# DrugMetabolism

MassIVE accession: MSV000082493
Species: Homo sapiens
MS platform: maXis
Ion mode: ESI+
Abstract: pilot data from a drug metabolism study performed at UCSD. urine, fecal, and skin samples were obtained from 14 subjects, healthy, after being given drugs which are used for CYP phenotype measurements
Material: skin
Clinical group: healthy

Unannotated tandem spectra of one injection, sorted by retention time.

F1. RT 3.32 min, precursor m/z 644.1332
dominant at m/z 133.0840, 177.1103.
major at m/z 89.0547, 221.1370, 124.0779, 166.0891, 102.0655, 146.0919, 155.0973, 168.1077, 199.1254.
minor at m/z 144.0755, 134.0865, 190.1191, 243.1507, 188.1035, 265.1645, 175.0955, 131.0677, 642.3506, 80.0510, 232.1310, 117.0873, 254.1393, 87.0390, 343.0948, 353.2175, 181.0546, 641.3434, 642.6028, 210.1134, 315.1972, 178.1157, 405.1972.
trace at m/z 349.1924, 309.1842.

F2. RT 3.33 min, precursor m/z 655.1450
dominant at m/z 133.0839, 177.1103, 89.0553, 221.1381.
major at m/z 124.0781, 199.1253, 155.0975, 102.0630, 146.0927, 168.1038, 190.1196, 188.1019.
minor at m/z 175.0961, 243.1515, 265.1642, 653.3678, 144.0757, 80.0505, 117.0857, 337.1021, 309.1917, 87.0400, 210.1221, 166.0891, 232.1294, 338.1045, 653.3176, 298.1699, 131.0684, 652.3505, 164.0964, 201.1168, 427.2311, 178.1155, 437.2325, 254.1437.

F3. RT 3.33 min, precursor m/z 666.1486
dominant at m/z 133.0843, 177.1111, 89.0551.
major at m/z 124.0785, 155.0982, 144.0759, 146.0903, 221.1355, 102.0637, 199.1245, 166.0900, 243.1530, 254.1443, 188.1027.
minor at m/z 210.1180, 168.1050, 232.1290, 265.1642, 87.0401, 190.1186, 175.0931, 235.7919, 80.0493, 664.6273, 134.0857, 117.0894, 285.8427, 660.3766, 212.1299, 81.0294, 658.8741, 283.1796, 459.2727, 349.1953, 193.1126, 527.2972.

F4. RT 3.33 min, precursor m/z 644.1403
dominant at m/z 133.0833, 177.1111, 89.0554.
major at m/z 124.0792, 221.1368, 102.0637, 168.1033, 146.0935, 155.0973.
minor at m/z 232.1302, 265.1642, 166.0872, 188.1027, 117.0876, 309.1865, 210.1143, 642.6084, 113.0564, 175.0981, 144.0765, 87.0392, 261.1080, 199.1220, 405.1852, 234.1453, 243.1483, 131.0667, 181.0466, 540.6238, 235.7926, 642.3442, 227.1054, 613.3433, 212.1358, 393.2024, 221.1153.

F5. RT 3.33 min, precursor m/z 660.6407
dominant at m/z 133.0842, 89.0568, 177.1122.
major at m/z 221.1357, 155.0967, 199.1254, 124.0782, 232.1298, 188.1003, 210.1165, 87.0396, 243.1480, 166.0887, 254.1419, 235.7941, 102.0634, 111.0711, 658.3419, 144.0763.
minor at m/z 212.1375, 657.3403, 145.0988, 178.1110, 117.0882, 507.2851, 658.8710, 261.1119, 525.2880, 309.1825, 143.0935, 302.1517, 283.1795, 423.2351, 255.1605, 323.8513, 168.1080.

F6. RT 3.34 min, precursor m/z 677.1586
dominant at m/z 133.0838, 177.1121, 89.0560.
major at m/z 124.0785, 221.1354, 155.0987, 146.0922, 168.1052, 102.0643, 243.1509, 199.1246, 254.1443, 166.0896, 265.1675, 337.1017.
minor at m/z 365.1398, 232.1280, 117.0879, 210.1168, 87.0391, 144.0743, 188.1023, 675.6375, 675.3571, 190.1210, 80.0491, 134.0840, 178.1135, 265.1422, 309.1957, 353.2189, 276.1584, 175.0977, 365.1897, 256.1651, 219.1248.

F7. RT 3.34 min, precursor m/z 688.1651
dominant at m/z 89.0552, 133.0837, 177.1113.
major at m/z 124.0768, 199.1222, 146.0919, 221.1373, 265.1678, 155.0984, 102.0636, 188.1006, 144.0778, 243.1511, 168.1044.
minor at m/z 131.0716, 232.1275, 686.6432, 210.1143, 166.0907, 329.1738, 686.3913, 80.0497, 685.1416, 241.8224, 685.3176, 87.0393, 90.0577, 327.1932, 175.0808, 353.2184, 263.1419, 287.1654, 331.1756, 457.1748, 254.1473, 147.1149.

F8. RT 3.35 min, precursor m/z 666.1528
dominant at m/z 89.0549, 177.1121, 133.0838, 124.0770, 146.0919.
major at m/z 221.1369, 155.0961, 265.1672, 232.1271, 663.3553, 210.1187, 199.1248, 243.1507, 144.0764, 166.0920, 134.0878, 419.2724, 664.3477, 349.2041, 235.7920, 263.1534, 367.2119, 188.1011, 337.1004.
minor at m/z 473.3135, 427.2736, 430.2483, 298.1743, 353.1871, 131.0680, 315.1933, 80.0494, 287.1658, 457.1749, 190.1245, 168.1053.

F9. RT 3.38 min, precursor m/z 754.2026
dominant at m/z 133.0839, 177.1109, 89.0559, 221.1395.
major at m/z 427.2345, 188.1017, 124.0773, 199.1266, 168.1048, 752.6851, 232.1249, 265.1686, 166.0914, 161.1183, 387.2051, 243.1469, 212.1346, 190.1171.
minor at m/z 425.2174, 144.0779, 178.1145, 169.1069, 423.2436, 349.1777, 705.4290, 131.0747, 164.1058, 303.1566, 102.0617, 219.1189, 287.1725, 428.2401, 669.3930, 167.0950, 486.2953, 525.3407.

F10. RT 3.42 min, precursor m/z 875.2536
dominant at m/z 875.2485, 133.0829.
major at m/z 177.1106, 89.0551, 221.1380, 873.7509, 873.2734.
minor at m/z 155.0969, 243.1518, 265.1636, 873.0199, 188.1011, 873.5258, 872.7654, 872.5136, 146.0914, 87.0388, 117.0880, 210.1174, 353.2171, 254.1448, 276.1565, 175.0963, 199.1228, 131.0680, 124.0780, 113.0574, 166.0875, 331.1922, 367.2329, 80.0512, 871.5208.

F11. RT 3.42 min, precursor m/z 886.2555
dominant at m/z 886.2541.
major at m/z 133.0830, 177.1114, 89.0562, 883.7790, 188.1004.
minor at m/z 168.1054, 287.1770, 276.1566, 221.1403, 884.0394, 124.0800, 243.1513, 884.5217, 883.5190, 884.2703, 146.0957, 210.1150, 221.1189, 232.1288, 219.1173, 199.1242, 87.0398, 265.1392, 235.7910, 422.1115, 201.1191, 301.8428.

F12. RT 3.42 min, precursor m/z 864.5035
dominant at m/z 133.0830, 863.0016, 177.1112, 221.1383.
major at m/z 144.0780, 862.7596, 232.1263, 166.0878, 89.0560, 175.0989, 155.0968, 188.1026, 102.0639, 199.1226, 190.1184, 862.5159, 265.1634, 276.1548, 221.1145, 243.1488, 862.2474.
minor at m/z 254.1417, 168.1161, 87.0415, 861.5076, 862.0107, 178.1192, 134.0861, 161.1144, 117.0874, 353.2247, 788.0458, 419.2253, 861.7576, 239.1385, 397.2203.

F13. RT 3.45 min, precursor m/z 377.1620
dominant at m/z 258.1013.
minor at m/z 197.0828, 295.0869, 259.1008.
trace at m/z 313.0922, 375.1779.

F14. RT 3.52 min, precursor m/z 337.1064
dominant at m/z 337.1048.
minor at m/z 335.2194, 335.1818.
trace at m/z 163.0757, 245.0621, 167.0735, 209.1149, 95.0454, 195.0935, 201.0673, 188.0647, 155.0641, 205.1347, 226.1252, 255.0862, 181.9549, 255.1468, 165.0879, 218.0202, 107.0450, 211.0953, 220.1404, 221.1209, 279.0785, 182.0416, 191.1041, 203.1781, 244.0812, 320.2182, 223.1056, 145.0171, 150.0892, 189.1205, 206.0524, 257.1075, 89.0555.

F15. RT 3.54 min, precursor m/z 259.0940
dominant at m/z 259.0942.
trace at m/z 157.0494.

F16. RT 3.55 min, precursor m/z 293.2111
dominant at m/z 293.2128.
major at m/z 275.2025, 223.1351, 95.0808, 277.2202, 145.0980.
minor at m/z 147.1145, 291.2033, 95.0386, 235.1340, 265.1099, 99.0765, 275.1278, 285.0588, 207.1375, 171.0980, 199.1429, 275.1490, 147.0825, 121.0532, 124.0805, 119.0786, 81.0671, 105.0293, 253.0852, 185.1308, 202.1059, 150.0955, 166.1301, 177.1362, 216.1386, 234.0963, 247.2081, 235.1083, 153.0886, 229.1623.

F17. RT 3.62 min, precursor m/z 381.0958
dominant at m/z 381.0960.
major at m/z 233.0789.
minor at m/z 379.2042, 240.1631, 155.1054, 363.2527, 379.2512, 217.1009, 202.0953, 207.1342, 163.0660, 319.2402, 193.0895, 321.1144, 272.1400, 361.2280, 159.1333, 217.0768, 356.2001, 131.0838, 189.1252, 372.1921.
trace at m/z 115.0711, 123.0742, 181.0031, 364.2198, 210.1493, 222.1345, 261.1669, 307.1908, 353.0463, 121.0981, 133.0642, 265.9408, 327.2053, 162.1383.

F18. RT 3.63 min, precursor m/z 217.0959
dominant at m/z 217.0993.
minor at m/z 177.0926, 105.0267, 139.1126, 203.1175, 207.0464, 193.0975, 179.1402, 209.0993, 77.0318, 161.0368.

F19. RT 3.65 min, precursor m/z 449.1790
dominant at m/z 449.1790.
major at m/z 149.0576.
minor at m/z 149.0210, 89.0545, 193.0838, 447.2433, 447.2711.
trace at m/z 150.0580, 333.0930, 229.0653, 446.2919, 446.3161, 133.0868, 150.0228, 237.0678, 351.2054, 282.1009, 433.2480, 387.2096, 307.1539, 281.1058, 193.1218, 233.0626, 443.2743, 322.1641, 93.0642, 316.1279, 431.2600, 194.0888, 280.1555, 393.0897, 239.1396, 243.0926, 341.1037, 105.0291, 327.1418.

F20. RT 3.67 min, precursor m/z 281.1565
dominant at m/z 211.0743, 279.2281.
major at m/z 107.0468, 239.1028, 133.0612, 188.1112, 175.1078, 207.1389, 123.1156, 158.1071, 187.1097, 130.0701, 213.0860, 207.0698, 235.1726, 225.0895, 264.1768, 123.0499, 212.0791, 137.1193, 163.0837, 173.1048, 177.0643, 202.0935, 145.0528, 172.1255, 226.0979, 234.8450, 171.1165, 184.0818, 195.9863, 225.1137, 188.1498, 191.1340, 108.0421, 121.0956.

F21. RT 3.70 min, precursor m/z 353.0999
dominant at m/z 353.1015.
major at m/z 351.2171.
trace at m/z 149.0592, 177.1236, 167.1064, 291.1940, 317.2055, 305.1435, 147.1174, 149.0959, 209.1133, 110.0691, 337.1630, 192.1588, 100.0445, 189.1055, 111.0434, 262.1106, 302.2191, 181.0594, 150.1006, 153.0846, 175.1443, 163.0625, 277.2078, 336.1824, 340.6727, 141.1291, 309.2027, 333.1872, 157.0999, 195.1342, 199.1386, 215.1036, 317.1810, 81.0659.

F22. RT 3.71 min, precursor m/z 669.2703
dominant at m/z 669.2707.
major at m/z 353.1038, 609.2464, 549.2365, 666.4394, 665.4472.
minor at m/z 337.1050, 666.3561, 354.1045, 667.3788, 667.2866, 667.3337, 338.1024, 371.2221, 337.2048, 667.4304, 610.2586, 133.0829, 227.1339, 591.1809, 666.2889, 185.1296, 146.0915, 181.1038, 209.1286, 550.2531, 489.2079.
trace at m/z 357.2245, 466.7661, 587.3056, 407.2092, 508.3185, 197.1539, 211.1355, 219.1393, 265.1394.

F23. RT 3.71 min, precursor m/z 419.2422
dominant at m/z 419.2392.
major at m/z 417.2632, 417.2294, 399.2335, 417.1900, 383.2548.
minor at m/z 201.1075, 204.0985, 233.0824, 261.1149, 127.0722, 227.1296, 239.1435, 269.1580, 323.1987, 193.0669, 220.1540, 149.0510, 223.1039, 229.1388, 267.1594, 273.1947, 280.0875, 85.0262, 111.0704, 264.1072, 317.2304, 417.3225, 134.0284, 171.1082, 233.1028, 293.1406, 370.1621, 417.1431, 212.0918, 275.1188.

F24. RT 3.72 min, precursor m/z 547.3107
dominant at m/z 337.1061.
major at m/z 261.1124, 529.3030, 545.3408, 545.3168, 373.2194, 387.2038, 511.2933, 401.2186, 245.1407, 233.0777, 341.1982, 227.1260, 387.2344, 359.2071.
minor at m/z 338.1100, 177.1117, 337.2003, 349.1953, 309.1684, 213.1079, 155.1033, 231.1208, 319.1806, 369.2364, 171.0995, 189.1072, 227.0581, 432.2901, 335.1809, 355.2054, 393.2229, 511.3388, 544.3157, 123.1124, 337.1722.

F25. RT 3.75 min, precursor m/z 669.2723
dominant at m/z 669.2730.
minor at m/z 609.2511, 337.1051, 353.0981, 610.2508.
trace at m/z 354.1035, 337.1984, 549.2358, 489.2121, 169.0997, 227.1440, 667.3156, 665.4367, 667.3841, 611.2640, 550.2429, 429.1926, 666.4462, 338.1100, 339.1883, 667.4561, 666.3504, 430.2014, 353.2318, 355.1082, 490.2126, 351.1860, 369.1717, 331.1493, 347.1844, 375.2013, 338.1981, 355.1829, 427.1924, 471.2444, 335.2198.

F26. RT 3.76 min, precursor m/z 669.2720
dominant at m/z 669.2722.
major at m/z 609.2501.
minor at m/z 549.2311, 610.2556, 337.1011, 666.4462, 353.0996, 429.1845.
trace at m/z 227.1407, 489.2109, 550.2269, 369.1657, 665.4479, 287.1671, 667.3300, 667.3698, 611.2592, 353.1989, 430.1949, 185.1288, 181.0994, 431.1931, 299.1834, 153.0927, 351.2037, 596.2919, 151.0779, 666.3653, 622.0369, 354.1111, 362.1782, 283.1556, 353.2345, 144.0836, 352.2119, 274.2725.

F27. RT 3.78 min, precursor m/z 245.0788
dominant at m/z 245.0798.
minor at m/z 196.1058, 213.1172, 162.0965, 219.1228, 229.0884, 211.1749, 105.0353, 115.0739, 210.1333, 188.1170, 209.1419, 239.0015, 227.1589, 226.0802, 189.1107, 239.0600, 222.9702, 192.1277.

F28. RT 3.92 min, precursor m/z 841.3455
dominant at m/z 841.3443.
major at m/z 781.3255.
minor at m/z 782.3271, 721.2969.
trace at m/z 722.3022, 839.5246, 421.2032, 839.4130, 221.1337, 837.5089, 481.2208, 661.2842, 839.3545, 279.1681, 783.3290, 339.2004, 195.1141, 340.2005, 193.0973, 837.4259, 147.0845, 227.1575, 507.2927, 838.4754, 662.2750, 455.2222, 661.2460, 541.2411, 778.8350, 601.2533, 700.3053, 680.2029, 739.5530, 564.1047, 602.2704, 520.2772.

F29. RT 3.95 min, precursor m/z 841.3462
dominant at m/z 841.3452.
minor at m/z 781.3229, 782.3297.
trace at m/z 721.3061, 722.3016, 339.1960, 661.2870, 279.1780, 783.3344, 601.2568, 541.2308, 662.2816, 483.3107, 837.4602, 340.2011, 399.2153, 602.2599, 839.3986, 837.5175, 169.1035, 429.6664, 839.5019, 760.3443, 421.1987, 482.2309, 839.3376, 225.1295, 179.0874, 422.2086, 838.4769, 723.2997, 723.3271, 806.7888.

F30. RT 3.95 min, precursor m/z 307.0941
dominant at m/z 307.0974.
major at m/z 291.2005, 263.0794, 305.1707, 125.0914.
minor at m/z 133.0636, 208.1261, 109.0274, 264.1305, 305.1992, 133.0935, 137.0060, 141.0893, 160.0724, 154.0897, 201.0653, 209.1127, 287.1506, 163.1428, 206.0858, 105.0333, 155.1041, 258.1657, 97.0959, 207.1247, 217.0694, 267.1853, 83.0823, 127.0032, 284.1168, 153.0900, 227.0562, 119.0857, 125.0580, 251.1311, 124.0821.
